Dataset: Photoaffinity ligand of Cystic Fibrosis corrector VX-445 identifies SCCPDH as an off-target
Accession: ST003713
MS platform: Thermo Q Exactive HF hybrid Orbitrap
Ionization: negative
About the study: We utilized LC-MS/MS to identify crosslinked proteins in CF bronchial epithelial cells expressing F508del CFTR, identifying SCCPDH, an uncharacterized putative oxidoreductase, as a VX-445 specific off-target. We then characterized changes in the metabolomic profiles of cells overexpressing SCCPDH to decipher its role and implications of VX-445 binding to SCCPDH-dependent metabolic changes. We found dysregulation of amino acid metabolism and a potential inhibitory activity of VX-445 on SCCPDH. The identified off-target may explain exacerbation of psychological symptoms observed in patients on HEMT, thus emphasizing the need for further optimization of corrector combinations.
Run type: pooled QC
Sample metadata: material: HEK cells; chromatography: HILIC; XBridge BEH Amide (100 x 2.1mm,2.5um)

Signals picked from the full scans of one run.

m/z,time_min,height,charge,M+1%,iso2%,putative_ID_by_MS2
248.025,2.26,2.9e5,-,-,-,
249.021,2.27,2.9e5,-,-,-,
115.039,2.30,3.8e5,-,-,-,
89.024,2.40,4.9e5,-,-,-,
112.985,2.40,3.4e5,-,-,-,
89.024,2.41,2.0e6,-,-,-,
203.034,2.42,5.1e5,1,10,21,
202.038,2.42,4.0e5,-,-,-,
115.020,2.44,1.2e6,1,3,-,
114.024,2.46,3.3e5,-,-,-,
187.041,2.47,3.2e7,1,7,-,
186.045,2.47,8.2e6,1,6,27,
91.029,2.47,1.4e6,-,-,-,
161.026,2.47,3.7e5,-,-,-,
135.026,2.47,2.7e5,-,-,-,
232.975,2.47,2.4e5,-,-,-,
71.014,2.48,2.8e5,-,-,-,
87.009,2.48,4.8e5,-,-,-,
89.024,2.49,1.9e8,1,4,-,
201.038,2.49,9.0e5,-,-,-,
179.056,2.49,5.0e5,-,-,-,
231.967,2.49,2.9e5,-,-,-,
189.046,2.50,3.8e5,-,-,-,
89.024,2.53,1.6e8,-,-,-,
243.968,2.55,4.1e5,-,-,-,
89.024,2.57,9.0e7,1,3,-,
90.028,2.59,2.4e6,-,-,-,
89.021,2.59,6.6e5,-,-,-,
115.020,2.61,5.3e5,-,-,-,
89.024,2.64,4.9e7,-,-,-,
173.009,2.66,1.2e6,1,7,-,
161.045,2.67,3.9e5,1,8,-,
129.019,2.67,3.4e5,-,-,-,
90.028,2.70,1.2e6,-,-,-,
90.028,2.72,1.3e6,-,-,-,
89.024,2.74,2.8e7,-,-,-,
130.050,2.76,8.9e5,1,7,-,
90.028,2.76,8.2e5,-,-,-,
88.040,2.77,2.4e5,-,-,-,
89.024,2.79,2.5e7,-,-,-,
112.985,2.80,3.5e5,-,-,-,
134.046,2.80,3.3e5,-,-,-,C5H4N5-
112.985,2.81,3.6e5,-,-,-,
89.024,2.81,2.1e7,-,-,-,
189.057,2.81,6.5e5,-,-,-,
90.028,2.84,5.9e5,-,-,-,
90.028,2.89,5.1e5,-,-,-,
89.024,2.90,1.5e7,-,-,-,
134.046,2.91,7.6e5,1,6,-,
90.028,2.92,5.4e5,-,-,-,
112.985,2.96,3.2e5,-,-,-,
89.024,2.96,1.1e7,-,-,-,
112.985,2.98,3.1e5,-,-,-,
89.024,3.00,9.9e6,-,-,-,
134.047,3.04,5.5e5,-,-,-,
89.024,3.05,8.9e6,-,-,-,
89.024,3.09,8.0e6,-,-,-,
312.095,3.19,3.9e5,-,-,-,
356.121,3.19,3.1e5,-,-,-,
333.094,3.19,2.6e5,-,-,-,
89.024,3.21,5.8e6,-,-,-,
87.009,3.23,3.1e5,-,-,-,
112.985,3.25,3.3e5,-,-,-,
87.009,3.35,1.1e6,-,-,-,
89.024,3.37,4.1e6,-,-,-,
261.088,3.40,2.5e5,-,-,-,
87.009,3.41,8.4e5,-,-,-,
89.024,3.48,3.2e6,-,-,-,
89.024,3.59,2.8e6,-,-,-,
89.024,3.60,2.7e6,-,-,-,
89.025,3.63,2.4e6,-,-,-,
89.024,3.66,2.6e6,-,-,-,
89.024,3.72,2.4e6,-,-,-,
201.038,3.85,2.5e5,1,9,-,
89.024,3.90,4.0e6,-,-,-,
132.867,3.90,2.6e5,-,-,-,
89.024,3.95,4.5e6,-,-,-,
112.985,3.95,7.7e5,-,-,-,
132.867,3.95,3.2e5,-,-,-,
134.864,3.95,2.4e5,-,-,-,
89.025,4.00,3.8e6,-,-,-,
146.045,4.00,9.9e5,1,6,-,
112.985,4.01,7.2e5,1,3,-,
89.025,4.02,3.7e6,-,-,-,
89.024,4.07,3.0e6,-,-,-,
89.025,4.10,2.2e6,-,-,-,
89.025,4.15,1.6e6,-,-,-,
89.024,4.16,1.5e6,-,-,-,
543.131,4.20,3.6e5,1,22,-,
162.838,4.23,4.6e5,-,-,-,
112.985,4.24,2.4e5,-,-,-,
162.838,4.27,3.1e6,-,-,-,
205.839,4.28,6.7e5,-,-,-,
207.836,4.28,5.8e5,-,-,-,
125.872,4.28,4.4e5,-,-,-,
127.869,4.28,3.1e5,-,-,-,
579.108,4.28,2.9e5,1,23,30,
270.065,4.30,2.4e5,-,-,-,
271.062,4.31,6.3e6,1,11,1,
307.038,4.31,2.5e6,1,13,33,
94.925,4.32,3.6e5,-,-,-,
89.024,4.32,1.1e6,-,-,-,
132.867,4.34,3.3e5,-,-,-,
258.819,4.34,3.1e5,-,-,-,
146.045,4.35,1.3e6,1,6,-,
307.112,4.35,7.1e5,1,15,6,
190.072,4.36,4.9e6,1,7,1,
162.838,4.37,7.2e6,-,-,-,
164.836,4.37,2.0e6,-,-,-,
158.846,4.37,4.8e5,-,-,-,
153.868,4.39,5.3e5,-,-,-,
134.894,4.39,5.2e5,-,-,-,
160.841,4.42,8.1e6,-,-,-,
162.838,4.42,6.9e6,1,4,-,
134.894,4.42,5.7e5,-,-,-,
219.845,4.42,4.2e5,-,-,-,
155.865,4.42,3.6e5,-,-,-,
221.842,4.42,2.8e5,-,-,-,
208.934,4.42,2.4e5,-,-,-,
253.827,4.45,2.9e5,-,-,-,
255.822,4.47,4.6e6,-,-,-,
257.819,4.47,4.5e6,-,-,-,
259.816,4.47,1.5e6,-,-,-,
256.822,4.47,3.5e5,-,-,-,
134.894,4.48,4.8e5,-,-,-,
161.842,4.49,3.9e5,-,-,-,
96.970,4.49,2.9e5,-,-,-,
197.808,4.50,1.8e7,1,2,49,
195.811,4.50,1.4e7,-,-,-,
164.839,4.50,1.2e6,-,-,-,
162.842,4.50,1.2e6,-,-,-,
193.815,4.50,8.4e5,-,-,-,
166.835,4.50,6.5e5,1,7,43,
201.802,4.51,1.8e6,1,2,9,
196.811,4.51,3.1e5,-,-,-,
159.845,4.51,2.4e5,-,-,-,
94.925,4.53,4.3e5,-,-,-,
207.836,4.53,6.5e5,-,-,-,
92.928,4.53,6.2e5,-,-,-,
205.839,4.53,5.9e5,-,-,-,
125.872,4.53,4.0e5,-,-,-,
127.869,4.53,2.7e5,-,-,-,
181.837,4.53,2.5e5,-,-,-,
209.833,4.53,2.4e5,-,-,-,
89.024,4.55,1.1e6,-,-,-,
89.024,4.58,1.1e6,-,-,-,
112.985,4.61,3.1e5,-,-,-,
188.056,4.68,2.9e6,-,-,-,
112.985,4.68,3.1e5,-,-,-,
115.003,4.68,2.7e5,-,-,-,
599.321,4.71,2.6e5,1,33,8,
206.101,4.80,1.4e6,-,-,-,
203.082,4.81,2.9e5,1,13,-,
112.985,4.83,4.3e5,-,-,-,
164.071,4.83,1.6e6,1,9,-,C9H11NO2 [M-H]-
147.029,4.84,4.1e5,1,6,-,
172.121,4.85,5.9e6,1,10,-,
171.115,4.85,3.8e5,-,-,-,
231.932,4.86,4.2e5,-,-,-,
240.109,4.88,2.6e5,-,-,-,
130.087,4.89,2.8e5,-,-,-,
130.050,4.93,2.6e5,-,-,-,
218.067,4.95,5.6e5,-,-,-,
130.050,4.96,5.6e5,-,-,-,
130.087,4.96,4.4e5,-,-,-,
112.985,4.97,2.7e5,-,-,-,
130.087,4.97,4.0e5,-,-,-,
88.040,4.98,3.2e5,-,-,-,
130.050,4.98,7.9e5,-,-,-,
174.040,4.99,1.4e7,1,7,1,
88.040,5.00,3.5e5,-,-,-,
371.071,5.00,3.1e5,1,14,-,
130.050,5.01,7.3e5,-,-,-,
112.985,5.03,2.8e5,-,-,-,
112.985,5.05,2.9e5,-,-,-,
128.035,5.06,6.1e5,-,-,-,
128.035,5.09,3.8e6,-,-,-,
128.035,5.12,4.4e6,1,6,-,
279.060,5.12,2.7e5,1,11,-,
112.985,5.22,4.8e5,-,-,-,
130.087,5.24,6.4e5,1,7,-,
89.024,5.25,8.8e5,-,-,-,
146.045,5.26,1.7e6,1,6,1,
128.959,5.30,2.6e6,-,-,-,
129.962,5.35,3.1e5,-,-,-,
130.957,5.37,1.4e6,-,-,-,
129.962,5.37,4.4e5,-,-,-,
632.729,5.39,8.9e5,1,11,54,
884.614,5.39,4.1e5,1,65,81,
128.959,5.39,2.1e7,1,2,8,
296.882,5.39,3.5e6,1,4,21,
380.844,5.39,3.2e6,-,-,-,
464.805,5.39,2.1e6,1,7,35,
548.767,5.39,1.6e6,1,8,42,
212.921,5.39,1.3e6,1,4,15,
382.842,5.39,9.5e5,-,-,-,
800.653,5.39,5.6e5,1,56,78,
716.691,5.40,6.6e5,1,29,62,
843.633,5.40,2.5e5,1,65,35,
970.574,5.41,2.5e5,-,-,-,
